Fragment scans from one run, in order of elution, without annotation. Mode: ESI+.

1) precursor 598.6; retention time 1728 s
242.9 : 5; 298.9 : 13; 354.6 : 17; 355.3 : 6
402.3 : 5; 410.8 : 18; 466.6 : 6; 467.8 : 7
485.6 : 26; 541.8 : 100; 579.1 : 9; 580.1 : 9
581.0 : 5; 598.3 : 14

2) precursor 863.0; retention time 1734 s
467.9 : 10; 606.8 : 26; 650.3 : 11; 666.9 : 5
702.6 : 4; 729.2 : 24; 731.9 : 4; 809.3 : 11
843.8 : 9; 863.2 : 100

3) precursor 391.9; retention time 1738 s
112.5 : 5; 148.9 : 90; 149.7 : 2; 166.6 : 48
259.4 : 5; 260.3 : 45; 277.6 : 2; 278.6 : 100
279.8 : 4

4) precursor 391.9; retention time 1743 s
112.5 : 4; 148.8 : 100; 166.6 : 49; 259.8 : 11
260.5 : 32; 278.0 : 10; 278.7 : 85

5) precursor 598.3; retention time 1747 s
299.1 : 20; 305.9 : 10; 355.1 : 38; 410.6 : 38
411.4 : 18; 466.7 : 10; 467.8 : 8; 484.3 : 7
485.4 : 23; 486.0 : 8; 541.5 : 100; 542.1 : 30
578.9 : 9; 580.0 : 12

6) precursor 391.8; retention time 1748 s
112.4 : 5; 148.9 : 100; 166.6 : 42; 258.7 : 2
259.5 : 6; 260.4 : 40; 278.6 : 91

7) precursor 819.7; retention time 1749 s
354.3 : 27; 549.3 : 18; 624.5 : 55; 625.8 : 20
641.7 : 22; 672.6 : 17; 683.0 : 68; 740.5 : 92
769.3 : 19; 801.4 : 100; 805.7 : 9

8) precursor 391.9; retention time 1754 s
112.3 : 6; 148.9 : 100; 166.6 : 39; 258.8 : 3
259.5 : 5; 260.4 : 32; 278.6 : 94; 279.7 : 4

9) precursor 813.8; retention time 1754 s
416.5 : 16; 529.1 : 16; 591.5 : 28; 617.7 : 35
643.8 : 22; 682.4 : 20; 689.6 : 40; 742.0 : 30
753.0 : 23; 767.2 : 19; 792.8 : 71; 797.1 : 100
799.0 : 34; 813.8 : 30

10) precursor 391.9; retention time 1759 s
112.6 : 4; 148.8 : 81; 166.7 : 36; 259.4 : 4
260.4 : 33; 277.8 : 3; 278.7 : 100; 279.8 : 4

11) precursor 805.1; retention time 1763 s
301.0 : 2; 413.0 : 100; 414.0 : 52; 610.0 : 6
764.4 : 5; 805.4 : 9

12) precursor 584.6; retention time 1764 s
343.9 : 15; 422.8 : 30; 471.2 : 28; 505.8 : 35
525.0 : 26; 527.6 : 21; 536.6 : 20; 548.7 : 13
553.7 : 16; 565.5 : 20; 567.2 : 19; 574.6 : 18
583.0 : 100; 584.3 : 59

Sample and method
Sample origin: Pseudomonas aeruginosa
Instrument: LCQ Advantage
Study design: Pseudomonas aeruginosa PA14 was grown with or without the bile acid taurolithocholic acid (TLCA) to see how it alters specialized metabolism. Extracts were separated into fractions A-G and analysed by tandem MS, with media-only and media plus TLCA controls.
Run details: strain: PA14; treatment: taurolithocholic acid (TLCA)
Data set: Biofilm inhibitor taurolithocholic acid alters colony morphology, specialized metabolism, and virulence of Pseudomonas aeruginosa
Keywords: Bile acids, biofilms, taurolithocholic acid
Accession: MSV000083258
